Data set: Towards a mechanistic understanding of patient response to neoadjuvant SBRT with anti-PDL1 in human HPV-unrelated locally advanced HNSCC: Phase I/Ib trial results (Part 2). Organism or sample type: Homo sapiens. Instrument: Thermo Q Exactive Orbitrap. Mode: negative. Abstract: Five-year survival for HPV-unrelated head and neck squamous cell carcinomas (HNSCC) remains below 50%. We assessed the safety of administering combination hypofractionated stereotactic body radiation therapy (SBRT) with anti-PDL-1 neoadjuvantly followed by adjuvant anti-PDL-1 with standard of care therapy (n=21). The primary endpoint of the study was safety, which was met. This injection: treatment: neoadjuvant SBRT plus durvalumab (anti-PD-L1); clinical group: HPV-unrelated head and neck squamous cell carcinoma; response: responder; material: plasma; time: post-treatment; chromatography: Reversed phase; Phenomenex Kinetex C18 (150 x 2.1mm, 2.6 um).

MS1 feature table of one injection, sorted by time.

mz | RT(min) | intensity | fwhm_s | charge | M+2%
174.889 | 1.32 | 3.4e4 | 43 | - | -
232.059 | 1.32 | 2.9e4 | 17 | - | -
167.031 | 1.32 | 2.6e4 | 9 | - | -
287.045 | 1.32 | 2.1e4 | 7 | - | -
294.029 | 1.32 | 1.5e4 | 16 | - | -
115.002 | 1.32 | 1.4e4 | 7 | - | -
333.050 | 1.32 | 1.3e4 | 9 | - | -
201.076 | 1.32 | 1.1e4 | 11 | - | -
285.095 | 1.32 | 9.7e3 | 13 | - | -
173.046 | 1.32 | 8.5e3 | 43 | - | -
210.925 | 1.32 | 8.1e3 | 2 | - | -
151.039 | 1.32 | 7.0e3 | 3 | - | -
105.029 | 1.32 | 6.8e3 | 2 | - | -
172.141 | 1.32 | 6.6e3 | 3 | - | -
204.944 | 1.32 | 6.4e3 | 9 | - | -
347.003 | 1.32 | 6.0e3 | 3 | - | -
91.029 | 1.33 | 2.1e5 | 4 | - | -
83.049 | 1.33 | 1.5e5 | 9 | 1 | -
136.890 | 1.33 | 8.5e4 | 36 | - | -
142.899 | 1.33 | 7.0e4 | 48 | - | -
178.050 | 1.33 | 6.3e4 | 9 | - | -
183.926 | 1.33 | 5.1e4 | 44 | - | -
141.029 | 1.33 | 3.0e4 | 47 | - | -
147.044 | 1.33 | 2.3e4 | 15 | - | -
143.045 | 1.33 | 2.3e4 | 42 | - | -
299.802 | 1.33 | 2.0e4 | 30 | - | -
261.051 | 1.33 | 1.5e4 | 7 | - | -
161.046 | 1.33 | 1.3e4 | 51 | - | -
180.066 | 1.33 | 1.3e4 | 20 | - | -
81.033 | 1.33 | 1.3e4 | 18 | - | -
99.924 | 1.33 | 1.3e4 | 47 | - | -
225.074 | 1.33 | 1.3e4 | 11 | - | -
157.061 | 1.33 | 1.2e4 | 52 | - | -
182.056 | 1.33 | 1.0e4 | 42 | - | -
347.066 | 1.33 | 8.7e3 | 4 | - | -
162.030 | 1.33 | 8.5e3 | 28 | - | -
264.836 | 1.33 | 7.7e3 | 14 | - | -
98.954 | 1.33 | 7.1e3 | 27 | - | -
150.888 | 1.33 | 7.1e3 | 4 | - | -
183.015 | 1.33 | 7.0e3 | 5 | - | -
118.013 | 1.33 | 9.4e3 | 37 | - | -
243.909 | 1.33 | 9.4e3 | 38 | - | -
121.998 | 1.33 | 9.0e3 | 19 | - | -
116.948 | 1.33 | 8.1e3 | 10 | - | -
204.063 | 1.33 | 8.1e3 | 14 | - | -
266.834 | 1.33 | 7.9e3 | 28 | - | -
123.038 | 1.33 | 7.6e3 | 16 | - | -
124.998 | 1.33 | 7.4e3 | 7 | - | -
308.045 | 1.33 | 7.3e3 | 5 | - | -
214.072 | 1.33 | 6.7e3 | 4 | - | -
125.023 | 1.33 | 6.3e3 | 7 | - | -
131.035 | 1.34 | 1.2e4 | 6 | - | -
246.886 | 1.35 | 6.5e3 | 8 | - | -
112.003 | 1.36 | 1.3e4 | 53 | - | -
194.905 | 1.37 | 1.2e4 | 29 | - | -
139.014 | 1.37 | 1.2e4 | 39 | - | -
76.011 | 1.37 | 7.6e3 | 4 | - | -
177.077 | 1.37 | 7.5e3 | 6 | - | -
171.040 | 1.37 | 5.8e3 | 7 | - | -
111.019 | 1.38 | 8.1e4 | 53 | - | -
72.992 | 1.38 | 7.3e4 | 55 | - | -
140.045 | 1.38 | 6.0e4 | 54 | - | -
88.987 | 1.38 | 3.6e4 | 26 | - | -
126.030 | 1.38 | 2.4e4 | 42 | - | -
96.055 | 1.38 | 1.3e4 | 44 | - | -
85.998 | 1.38 | 1.2e4 | 41 | - | -
168.040 | 1.38 | 1.1e4 | 22 | - | -
125.054 | 1.38 | 8.3e3 | 37 | - | -
66.016 | 1.38 | 7.6e3 | 28 | - | -
190.987 | 1.38 | 5.9e3 | 4 | - | -
172.957 | 1.39 | 2.3e4 | 38 | - | -
137.891 | 1.39 | 1.3e4 | 24 | - | -
119.033 | 1.39 | 9.9e3 | 5 | - | -
104.010 | 1.39 | 9.6e3 | 20 | - | -
153.066 | 1.39 | 7.6e3 | 4 | - | -
130.094 | 1.39 | 6.2e3 | 11 | - | -
195.810 | 1.39 | 6.1e3 | 4 | - | -
98.011 | 1.40 | 6.3e3 | 4 | - | -
91.029 | 1.41 | 2.1e5 | 4 | - | -
84.008 | 1.41 | 8.7e4 | 53 | - | -
152.045 | 1.41 | 3.5e4 | 52 | - | -
156.894 | 1.41 | 3.2e4 | 41 | - | -
165.041 | 1.41 | 2.0e4 | 25 | - | -
117.029 | 1.41 | 1.7e4 | 42 | - | -
132.029 | 1.41 | 1.6e4 | 36 | - | -
227.916 | 1.41 | 1.6e4 | 40 | - | -
131.035 | 1.41 | 1.4e4 | 5 | - | -
91.930 | 1.41 | 1.3e4 | 39 | - | -
348.000 | 1.41 | 1.0e4 | 38 | - | -
163.839 | 1.41 | 9.7e3 | 18 | - | -
150.888 | 1.41 | 9.3e3 | 13 | - | -
222.884 | 1.41 | 8.7e3 | 41 | - | -
144.044 | 1.41 | 7.9e3 | 3 | - | -
96.027 | 1.41 | 6.5e3 | 16 | - | -
89.924 | 1.41 | 6.2e3 | 5 | - | -
173.117 | 1.41 | 5.9e3 | 5 | - | -
101.974 | 1.41 | 5.8e3 | 4 | - | -
239.077 | 1.41 | 5.7e3 | 3 | - | -
143.034 | 1.41 | 5.5e3 | 4 | - | -
135.893 | 1.42 | 3.7e4 | 34 | - | -
146.996 | 1.42 | 6.7e3 | 14 | - | -
105.029 | 1.42 | 5.1e3 | 2 | - | -
154.025 | 1.43 | 8.4e3 | 25 | - | -
142.995 | 1.43 | 6.2e3 | 6 | - | -
199.097 | 1.43 | 6.1e3 | 6 | - | -
116.948 | 1.44 | 5.9e3 | 4 | - | -
106.013 | 1.45 | 8.1e3 | 32 | - | -
156.998 | 1.45 | 6.1e3 | 6 | - | -
190.967 | 1.45 | 5.7e3 | 10 | - | -
148.039 | 1.45 | 5.5e3 | 4 | - | -
201.112 | 1.45 | 3.8e4 | 9 | - | -
164.894 | 1.45 | 2.0e4 | 54 | - | -
207.926 | 1.45 | 1.4e4 | 37 | - | -
210.900 | 1.45 | 9.6e3 | 34 | - | -
176.970 | 1.45 | 7.0e3 | 4 | - | -
178.932 | 1.45 | 6.9e3 | 11 | - | -
116.971 | 1.45 | 5.8e3 | 7 | - | -
190.986 | 1.45 | 5.7e3 | 10 | - | -
205.072 | 1.45 | 5.5e3 | 6 | - | -
118.931 | 1.45 | 5.3e3 | 6 | - | -
150.001 | 1.45 | 4.4e3 | 4 | - | -
91.029 | 1.46 | 1.9e5 | 4 | - | -
154.050 | 1.46 | 6.1e3 | 20 | - | -
124.998 | 1.46 | 5.7e3 | 3 | - | -
302.952 | 1.48 | 6.4e3 | 6 | - | -
168.948 | 1.49 | 6.0e3 | 6 | - | -
210.958 | 1.49 | 5.8e3 | 15 | - | -
132.899 | 1.50 | 1.4e4 | 29 | - | -
145.050 | 1.50 | 1.3e4 | 2 | - | -
289.937 | 1.50 | 4.9e3 | 11 | - | -
343.025 | 1.50 | 2.1e4 | 6 | - | -
346.993 | 1.50 | 1.1e4 | 39 | - | -
197.807 | 1.50 | 9.6e3 | 16 | - | -
150.937 | 1.50 | 7.1e3 | 4 | - | -
140.001 | 1.50 | 5.7e3 | 7 | - | -
169.122 | 1.50 | 5.6e3 | 8 | - | -
216.966 | 1.51 | 5.4e3 | 8 | - | -
144.029 | 1.52 | 7.3e3 | 14 | - | -
226.965 | 1.52 | 6.5e3 | 3 | - | -
347.003 | 1.52 | 6.2e3 | 8 | - | -
120.953 | 1.52 | 5.6e3 | 6 | - | -
204.919 | 1.52 | 5.4e3 | 3 | - | -
152.938 | 1.52 | 4.9e3 | 5 | - | -
86.006 | 1.52 | 4.7e3 | 5 | - | -
76.986 | 1.53 | 5.2e4 | 40 | - | -
96.019 | 1.53 | 2.1e4 | 43 | - | -
145.050 | 1.53 | 1.3e4 | 4 | - | -
101.974 | 1.53 | 8.0e3 | 8 | - | -
137.054 | 1.53 | 7.8e3 | 12 | - | -
83.012 | 1.53 | 7.5e3 | 10 | - | -
96.976 | 1.53 | 7.2e3 | 6 | - | -
111.044 | 1.53 | 7.2e3 | 21 | - | -
165.836 | 1.53 | 6.9e3 | 18 | - | -
116.042 | 1.53 | 6.5e3 | 7 | - | -
116.070 | 1.53 | 6.4e3 | 5 | - | -
176.046 | 1.53 | 6.2e3 | 12 | - | -
195.810 | 1.53 | 5.6e3 | 4 | - | -
98.011 | 1.56 | 5.4e3 | 7 | - | -
213.149 | 1.56 | 4.3e3 | 4 | - | -
154.086 | 1.56 | 5.2e3 | 4 | - | -
131.035 | 1.58 | 1.1e4 | 13 | - | -
142.025 | 1.58 | 9.2e3 | 37 | - | -
266.140 | 1.58 | 6.9e3 | 3 | - | -
186.953 | 1.58 | 6.0e3 | 8 | - | -
199.133 | 1.59 | 7.9e3 | 22 | - | -
91.029 | 1.61 | 2.3e5 | 12 | - | -
116.034 | 1.61 | 7.2e4 | 32 | - | -
100.003 | 1.61 | 7.1e4 | 56 | - | -
140.985 | 1.61 | 3.7e4 | 40 | - | -
115.002 | 1.61 | 2.2e4 | 11 | - | -
116.053 | 1.61 | 2.2e4 | 39 | - | -
100.022 | 1.61 | 1.8e4 | 49 | - | -
99.027 | 1.61 | 1.6e4 | 30 | - | -
88.011 | 1.61 | 1.3e4 | 12 | - | -
128.045 | 1.61 | 1.3e4 | 46 | - | -
131.045 | 1.61 | 1.2e4 | 39 | - | -
166.899 | 1.61 | 7.9e3 | 35 | - | -
144.040 | 1.61 | 7.7e3 | 11 | - | -
212.932 | 1.61 | 7.0e3 | 7 | - | -
153.066 | 1.61 | 6.9e3 | 16 | - | -
126.038 | 1.61 | 6.4e3 | 7 | - | -
105.029 | 1.61 | 6.3e3 | 7 | - | -
183.015 | 1.61 | 6.2e3 | 4 | - | -
119.060 | 1.61 | 6.0e3 | 4 | - | -
152.944 | 1.61 | 5.8e3 | 4 | - | -
143.034 | 1.61 | 5.0e3 | 4 | - | -
108.044 | 1.61 | 9.5e3 | 36 | - | -
116.078 | 1.61 | 9.1e3 | 38 | - | -
241.217 | 1.61 | 7.4e3 | 18 | - | -
130.058 | 1.61 | 6.8e3 | 7 | - | -
118.028 | 1.61 | 5.7e3 | 6 | - | -
187.987 | 1.61 | 5.0e3 | 11 | - | -
162.967 | 1.63 | 3.3e4 | 31 | - | -
244.931 | 1.63 | 2.1e4 | 39 | - | -
171.040 | 1.63 | 6.3e3 | 6 | - | -
89.924 | 1.63 | 5.9e3 | 4 | - | -
260.941 | 1.63 | 5.8e3 | 9 | - | -
117.018 | 1.64 | 2.8e4 | 37 | - | -
84.021 | 1.64 | 1.4e4 | 46 | - | -
283.264 | 1.64 | 1.3e4 | 26 | - | -
94.970 | 1.64 | 1.1e4 | 40 | - | -
325.818 | 1.64 | 8.2e3 | 14 | - | -
140.070 | 1.64 | 8.2e3 | 22 | - | -
94.040 | 1.64 | 7.7e3 | 31 | - | -
203.982 | 1.64 | 7.0e3 | 9 | - | -
314.927 | 1.64 | 6.8e3 | 8 | - | -
176.970 | 1.64 | 6.3e3 | 5 | - | -
207.945 | 1.64 | 5.7e3 | 5 | - | -
130.094 | 1.64 | 5.4e3 | 7 | - | -
160.953 | 1.65 | 1.4e4 | 42 | - | -
280.920 | 1.65 | 9.0e3 | 4 | - | -
302.952 | 1.65 | 6.8e3 | 8 | - | -
116.971 | 1.65 | 6.3e3 | 6 | - | -
118.931 | 1.65 | 5.9e3 | 8 | - | -
167.045 | 1.65 | 5.3e3 | 5 | - | -
102.955 | 1.66 | 6.0e4 | 7 | - | -
102.018 | 1.66 | 4.9e4 | 45 | - | -
90.018 | 1.66 | 3.7e4 | 36 | - | -
152.977 | 1.66 | 2.7e4 | 7 | - | -
218.949 | 1.66 | 1.1e4 | 5 | - | -
208.939 | 1.66 | 7.8e3 | 32 | - | -
166.993 | 1.66 | 6.0e3 | 2 | - | -
167.070 | 1.66 | 4.8e3 | 6 | - | -
170.056 | 1.66 | 1.0e4 | 47 | - | -
213.185 | 1.66 | 9.2e3 | 36 | - | -
142.995 | 1.66 | 8.1e3 | 11 | - | -
280.989 | 1.66 | 7.2e3 | 3 | - | -
146.995 | 1.66 | 6.6e3 | 5 | - | -
172.141 | 1.66 | 6.5e3 | 5 | - | -
123.007 | 1.66 | 6.2e3 | 5 | - | -
149.936 | 1.67 | 2.4e4 | 40 | - | -
204.966 | 1.67 | 1.2e4 | 19 | - | -
219.007 | 1.67 | 5.7e3 | 8 | - | -
163.951 | 1.68 | 2.5e4 | 41 | - | -
130.965 | 1.68 | 8.1e3 | 7 | - | -
175.951 | 1.68 | 7.9e3 | 13 | - | -
156.990 | 1.68 | 6.6e3 | 4 | - | -
180.939 | 1.69 | 1.7e4 | 39 | - | -
282.936 | 1.69 | 1.7e4 | 7 | - | -
227.201 | 1.69 | 1.4e4 | 30 | - | -
147.963 | 1.69 | 1.1e4 | 39 | - | -
96.044 | 1.69 | 1.0e4 | 46 | - | -
240.981 | 1.69 | 9.7e3 | 5 | - | -
232.914 | 1.69 | 9.2e3 | 5 | - | -
161.947 | 1.69 | 8.4e3 | 15 | - | -
194.988 | 1.69 | 7.6e3 | 4 | - | -
189.979 | 1.69 | 7.4e3 | 25 | - | -
154.025 | 1.69 | 6.6e3 | 4 | - | -
158.089 | 1.69 | 5.4e3 | 10 | - | -
164.926 | 1.70 | 1.2e5 | 25 | - | -
84.027 | 1.70 | 8.4e4 | 50 | - | -
242.943 | 1.70 | 8.1e4 | 7 | - | -
256.959 | 1.70 | 5.6e4 | 8 | - | -
129.029 | 1.70 | 3.8e4 | 49 | - | -
166.923 | 1.70 | 3.6e4 | 39 | - | -
178.948 | 1.70 | 3.2e4 | 24 | - | -
218.982 | 1.70 | 3.1e4 | 39 | - | -
192.964 | 1.70 | 2.7e4 | 40 | - | -
220.886 | 1.70 | 2.7e4 | 44 | - | -
318.929 | 1.70 | 2.6e4 | 14 | - | -
304.914 | 1.70 | 2.2e4 | 9 | - | -
193.926 | 1.70 | 2.1e4 | 8 | - | -
157.011 | 1.70 | 2.1e4 | 7 | - | -
142.050 | 1.70 | 2.0e4 | 43 | - | -
207.941 | 1.70 | 1.9e4 | 30 | - | -
309.823 | 1.70 | 1.9e4 | 46 | - | -
118.925 | 1.70 | 1.8e4 | 41 | - | -
180.972 | 1.70 | 1.7e4 | 5 | - | -
310.931 | 1.70 | 1.6e4 | 5 | - | -
135.944 | 1.70 | 1.6e4 | 4 | - | -
128.958 | 1.70 | 1.6e4 | 6 | - | -
146.922 | 1.70 | 1.6e4 | 40 | - | -
196.910 | 1.70 | 1.4e4 | 28 | - | -
226.965 | 1.70 | 1.4e4 | 7 | - | -
142.019 | 1.70 | 1.4e4 | 6 | - | -
324.946 | 1.70 | 1.2e4 | 6 | - | -
83.031 | 1.70 | 1.1e4 | 34 | - | -
231.937 | 1.70 | 1.1e4 | 14 | - | -
189.966 | 1.70 | 1.1e4 | 28 | - | -
191.946 | 1.70 | 1.0e4 | 16 | - | -
115.989 | 1.70 | 1.0e4 | 36 | - | -
246.886 | 1.70 | 9.1e3 | 13 | - | -
248.960 | 1.70 | 8.7e3 | 4 | - | -
288.936 | 1.70 | 8.6e3 | 5 | - | -
119.946 | 1.70 | 8.4e3 | 11 | - | -
264.836 | 1.70 | 8.0e3 | 14 | - | -
125.059 | 1.70 | 7.9e3 | 35 | - | -
142.974 | 1.70 | 7.6e3 | 4 | - | -
216.966 | 1.70 | 7.2e3 | 2 | - | -
210.925 | 1.71 | 9.1e3 | 19 | - | -
139.039 | 1.71 | 7.5e3 | 19 | - | -
152.034 | 1.71 | 5.8e3 | 8 | - | -
130.086 | 1.71 | 2.8e4 | 1 | - | -
145.061 | 1.72 | 3.0e4 | 1 | - | -
134.046 | 1.72 | 2.9e4 | 2 | - | -
217.084 | 1.73 | 2.4e5 | 1 | - | -
173.035 | 1.73 | 2.0e5 | 1 | - | -
343.023 | 1.73 | 1.9e5 | 1 | - | -
150.001 | 1.73 | 1.9e5 | 1 | - | -
140.988 | 1.73 | 1.9e5 | 1 | - | -
151.032 | 1.73 | 1.8e5 | 1 | - | -
416.063 | 1.73 | 1.5e5 | 1 | - | -
149.034 | 1.73 | 1.5e5 | 1 | - | -
98.035 | 1.73 | 1.2e5 | 2 | - | -
144.055 | 1.73 | 1.1e5 | 2 | - | -
129.045 | 1.73 | 9.4e4 | 2 | - | -
241.119 | 1.73 | 7.4e4 | 1 | - | -
128.004 | 1.73 | 7.3e4 | 1 | - | -
117.044 | 1.73 | 6.1e4 | 2 | - | -
186.113 | 1.73 | 4.4e4 | 1 | - | -
156.011 | 1.73 | 2.1e5 | 2 | - | -
232.059 | 1.73 | 2.1e5 | 2 | - | -
453.023 | 1.73 | 2.0e5 | 1 | - | -
65.013 | 1.73 | 1.9e5 | 55 | - | -
217.107 | 1.73 | 1.8e5 | 1 | - | -
101.059 | 1.73 | 1.7e5 | 1 | - | -
95.024 | 1.73 | 1.6e5 | 54 | - | -
246.075 | 1.73 | 1.6e5 | 1 | - | -
171.067 | 1.73 | 1.6e5 | 2 | - | -
69.017 | 1.73 | 1.4e5 | 2 | - | -
134.035 | 1.73 | 1.4e5 | 4 | - | -
174.055 | 1.73 | 1.4e5 | 1 | - | -
107.024 | 1.73 | 1.4e5 | 48 | - | -
137.023 | 1.73 | 1.3e5 | 1 | - | -
278.049 | 1.73 | 1.3e5 | 1 | - | -
255.135 | 1.73 | 1.2e5 | 1 | - | -
105.044 | 1.73 | 1.2e5 | 4 | - | -
200.128 | 1.73 | 1.0e5 | 2 | - | -
516.018 | 1.73 | 8.7e4 | 1 | - | -
100.039 | 1.73 | 8.3e4 | 36 | - | -
100.932 | 1.73 | 8.2e4 | 2 | - | -
109.014 | 1.73 | 7.9e4 | 2 | - | -
135.044 | 1.73 | 6.7e4 | 2 | - | -
273.134 | 1.73 | 6.7e4 | 2 | - | -
175.061 | 1.73 | 4.8e4 | 4 | - | -
111.055 | 1.73 | 4.7e4 | 1 | - | -
123.019 | 1.73 | 4.7e4 | 47 | - | -
73.039 | 1.73 | 4.4e4 | 41 | - | -
185.154 | 1.73 | 4.2e4 | 6 | - | -
119.024 | 1.73 | 4.1e4 | 51 | - | -
73.015 | 1.73 | 3.7e4 | 37 | - | -
112.039 | 1.73 | 3.7e4 | 15 | - | -
170.081 | 1.73 | 3.6e4 | 2 | - | -
151.050 | 1.73 | 3.1e4 | 4 | - | -
150.030 | 1.73 | 3.0e4 | 11 | - | -
160.051 | 1.73 | 3.0e4 | 2 | - | -
157.122 | 1.74 | 2.4e5 | 14 | - | -
259.155 | 1.74 | 2.3e5 | 2 | - | -
541.265 | 1.74 | 2.2e5 | 1 | 1 | -
257.139 | 1.74 | 2.2e5 | 2 | - | -
213.113 | 1.74 | 2.2e5 | 2 | - | -
269.150 | 1.74 | 2.1e5 | 1 | - | -
190.948 | 1.74 | 1.8e5 | 1 | - | -
145.086 | 1.74 | 1.8e5 | 2 | - | -
229.107 | 1.74 | 1.7e5 | 1 | - | -
189.112 | 1.74 | 1.7e5 | 2 | - | -
132.055 | 1.74 | 1.7e5 | 3 | - | -
101.023 | 1.74 | 1.5e5 | 6 | - | -
110.035 | 1.74 | 1.5e5 | 23 | - | -
245.102 | 1.74 | 1.5e5 | 2 | - | -
136.050 | 1.74 | 1.4e5 | 3 | - | -
199.096 | 1.74 | 1.4e5 | 3 | - | -
72.008 | 1.74 | 1.3e5 | 53 | - | -
225.113 | 1.74 | 1.3e5 | 1 | - | -
82.040 | 1.74 | 1.2e5 | 20 | - | -
122.035 | 1.74 | 1.1e5 | 55 | - | -
334.048 | 1.74 | 1.1e5 | 1 | - | -
211.097 | 1.74 | 1.1e5 | 2 | - | -
148.050 | 1.74 | 1.1e5 | 2 | - | -
125.034 | 1.74 | 1.1e5 | 45 | - | -
197.081 | 1.74 | 1.0e5 | 2 | - | -
258.172 | 1.74 | 1.0e5 | 1 | - | -
303.145 | 1.74 | 1.0e5 | 1 | - | -
156.102 | 1.74 | 1.0e5 | 1 | - | -
299.150 | 1.74 | 9.6e4 | 1 | - | -
247.118 | 1.74 | 9.4e4 | 1 | - | -
171.138 | 1.74 | 9.3e4 | 6 | - | -
271.155 | 1.74 | 9.1e4 | 4 | - | -
541.081 | 1.74 | 8.4e4 | 1 | - | -
87.018 | 1.74 | 7.7e4 | 12 | - | -
361.223 | 1.74 | 7.6e4 | 2 | - | -
287.150 | 1.74 | 7.4e4 | 1 | - | -
204.066 | 1.74 | 6.8e4 | 2 | - | -
253.107 | 1.74 | 6.7e4 | 2 | - | -
101.034 | 1.74 | 6.6e4 | 45 | - | -
111.007 | 1.74 | 6.0e4 | 2 | - | -
225.069 | 1.74 | 6.0e4 | 1 | - | -
241.107 | 1.74 | 5.9e4 | 1 | - | -
137.034 | 1.74 | 5.8e4 | 51 | - | -
285.134 | 1.74 | 5.7e4 | 1 | - | -
294.812 | 1.74 | 5.6e4 | 4 | - | -
162.066 | 1.74 | 5.4e4 | 3 | - | -
156.065 | 1.74 | 4.5e4 | 5 | - | -
113.023 | 1.74 | 4.4e4 | 6 | - | -
189.077 | 1.74 | 4.1e4 | 5 | - | -
139.050 | 1.74 | 3.8e4 | 12 | - | -
141.054 | 1.74 | 3.8e4 | 5 | - | -
149.046 | 1.74 | 3.6e4 | 2 | - | -
104.024 | 1.74 | 3.6e4 | 12 | - | -
201.112 | 1.74 | 2.4e5 | 2 | - | -
